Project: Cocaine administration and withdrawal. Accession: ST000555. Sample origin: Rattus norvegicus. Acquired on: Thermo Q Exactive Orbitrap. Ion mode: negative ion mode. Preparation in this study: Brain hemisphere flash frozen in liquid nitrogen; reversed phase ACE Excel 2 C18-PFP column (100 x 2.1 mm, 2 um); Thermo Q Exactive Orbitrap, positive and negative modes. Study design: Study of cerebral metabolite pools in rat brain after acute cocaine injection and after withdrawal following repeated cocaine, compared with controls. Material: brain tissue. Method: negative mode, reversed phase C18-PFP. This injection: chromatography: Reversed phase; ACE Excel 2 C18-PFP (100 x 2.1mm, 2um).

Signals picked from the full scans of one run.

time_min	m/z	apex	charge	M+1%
2.88	721.2	7.7e3	-	-
2.88	465.2	7.6e3	-	-
2.88	340.2	7.2e3	-	-
2.88	786.0	6.5e3	-	-
2.89	388.1	5.8e3	-	-
2.89	789.3	5.8e3	-	-
2.89	441.2	1.3e4	-	-
2.89	318.1	9.1e3	-	-
2.89	930.5	7.4e3	-	-
2.89	442.3	7.0e3	-	-
2.89	282.1	6.8e3	-	-
2.90	330.1	3.7e4	1	10
2.90	328.3	2.7e4	-	-
2.90	640.0	2.6e4	1	58
2.90	894.7	2.0e4	-	-
2.90	240.2	1.1e4	-	-
2.90	951.7	1.0e4	-	-
2.90	904.9	9.5e3	1	72
2.90	430.2	9.4e3	-	-
2.90	489.3	7.4e3	1	36
2.90	662.0	7.2e3	-	-
2.90	893.8	7.1e3	-	-
2.90	557.2	6.8e3	-	-
2.90	280.2	6.5e3	-	-
2.90	657.1	6.4e3	-	-
2.90	154.0	6.2e3	-	-
2.90	668.2	6.1e3	1	42
2.90	457.2	5.9e3	-	-
2.90	435.1	5.8e3	-	-
2.90	833.2	5.8e3	1	46
2.91	642.0	3.6e4	1	36
2.91	622.1	3.2e4	1	27
2.91	894.1	2.9e4	-	-
2.91	428.2	2.6e4	1	38
2.91	859.2	2.6e4	-	-
2.91	843.0	2.0e4	1	47
2.91	838.9	1.9e4	1	58
2.91	658.0	1.3e4	1	28
2.91	637.9	1.3e4	1	59
2.91	942.9	1.2e4	-	-
